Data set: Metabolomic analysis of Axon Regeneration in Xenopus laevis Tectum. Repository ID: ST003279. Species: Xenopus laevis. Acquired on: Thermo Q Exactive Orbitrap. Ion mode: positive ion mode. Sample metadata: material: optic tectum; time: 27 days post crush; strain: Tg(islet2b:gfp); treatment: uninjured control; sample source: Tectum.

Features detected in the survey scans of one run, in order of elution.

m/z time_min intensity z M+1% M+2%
495.0888 14.27 1.0e5 - - -
156.0417 14.27 1.0e5 - - -
242.9247 14.27 9.8e4 - - -
121.9743 14.27 9.8e4 - - -
284.3395 14.27 9.7e4 - - -
284.2576 14.27 9.3e4 - - -
375.1609 14.27 9.1e4 - - -
142.1587 14.27 8.6e4 - - -
242.2107 14.27 8.6e4 - - -
713.4425 14.27 8.5e4 - - -
324.1501 14.28 8.0e5 1 26 -
318.2782 14.28 3.9e5 - - -
553.3121 14.28 3.1e5 - - -
97.0762 14.28 3.0e5 - - -
193.1331 14.28 3.0e5 1 17 -
118.0862 14.28 3.0e5 - - -
576.4088 14.28 3.0e5 - - -
87.0920 14.28 2.9e5 - - -
641.3642 14.28 2.8e5 1 33 -
532.3828 14.28 2.7e5 - - -
240.1798 14.28 2.1e5 - - -
141.1019 14.28 2.0e5 - - -
214.2159 14.28 2.0e5 - - -
228.2316 14.28 2.0e5 - - -
296.2422 14.28 1.7e5 - - -
344.2268 14.28 1.7e5 - - -
222.1694 14.28 1.7e5 - - -
310.2731 14.28 1.7e5 - - -
320.2937 14.28 1.6e5 - - -
233.0780 14.28 1.6e5 - - -
391.1921 14.28 1.5e5 - - -
284.2058 14.28 1.3e5 - - -
388.2529 14.28 1.3e5 - - -
374.3405 14.28 1.3e5 1 34 -
115.1229 14.28 1.2e5 - - -
347.3127 14.28 1.2e5 - - -
268.2110 14.28 1.2e5 - - -
708.4871 14.28 1.1e5 1 67 -
326.3771 14.28 1.1e5 - - -
195.1223 14.28 1.0e5 - - -
196.1440 14.28 1.0e5 - - -
432.2790 14.28 1.0e5 - - -
268.2626 14.28 9.9e4 - - -
344.2937 14.28 9.8e4 - - -
130.1224 14.28 9.6e4 - - -
465.2599 14.28 9.5e4 - - -
226.0115 14.30 1.2e5 - - -
147.1206 14.30 1.0e5 - - -
88.1125 14.44 8.9e5 - - -
352.1813 14.44 5.5e5 1 20 -
279.0925 14.44 5.5e5 1 19 -
87.0920 14.44 2.9e5 - - -
215.1248 14.44 1.9e5 1 9 -
255.1559 14.44 1.7e5 1 14 -
121.0161 14.44 1.2e5 - - -
337.1453 14.46 2.8e5 1 25 -
324.1501 14.46 2.8e5 1 23 -
158.1536 14.46 1.7e5 - - -
196.2055 14.46 1.3e5 1 16 -
119.1179 14.46 1.3e5 - - -
193.1331 14.46 1.2e5 - - -
308.2421 14.46 1.1e5 - - -
488.3568 14.46 8.6e4 1 41 -
300.3252 14.48 1.0e6 1 20 -
304.2989 14.48 9.9e5 1 24 2
273.1664 14.48 9.4e5 1 11 -
75.1003 14.48 8.1e5 - - -
97.0763 14.48 7.8e5 - - -
167.1539 14.48 7.6e5 1 9 6
256.2991 14.48 7.5e5 1 17 -
79.9902 14.48 6.5e5 - - -
100.1123 14.48 6.4e5 - - -
95.0607 14.48 5.9e5 - - -
146.1172 14.48 5.9e5 1 9 3
125.1072 14.48 5.1e5 1 6 -
296.2939 14.48 5.0e5 1 21 -
217.1041 14.48 4.5e5 1 9 -
360.3613 14.48 3.8e5 1 24 -
118.1226 14.48 3.8e5 - - -
263.0882 14.48 3.7e5 1 19 -
353.1442 14.48 3.7e5 1 34 -
313.1975 14.48 3.2e5 1 18 -
261.1301 14.48 3.2e5 1 15 -
132.1017 14.48 3.1e5 1 8 11
312.2887 14.48 3.1e5 1 17 -
130.1588 14.48 2.9e5 - - -
305.1561 14.48 2.8e5 1 12 -
346.3094 14.48 2.6e5 1 22 -
202.1796 14.48 2.6e5 1 13 10
116.1070 14.48 2.5e5 1 6 -
126.1276 14.48 2.5e5 - - -
139.1227 14.48 2.4e5 - - -
153.1383 14.48 2.3e5 1 7 -
203.1749 14.48 2.3e5 1 11 -
89.1158 14.48 2.2e5 - - -
81.0452 14.48 2.1e5 - - -
270.2783 14.48 2.1e5 1 19 -
493.3122 14.48 2.0e5 1 25 -
597.3382 14.48 2.0e5 1 36 -
123.0790 14.48 2.0e5 - - -
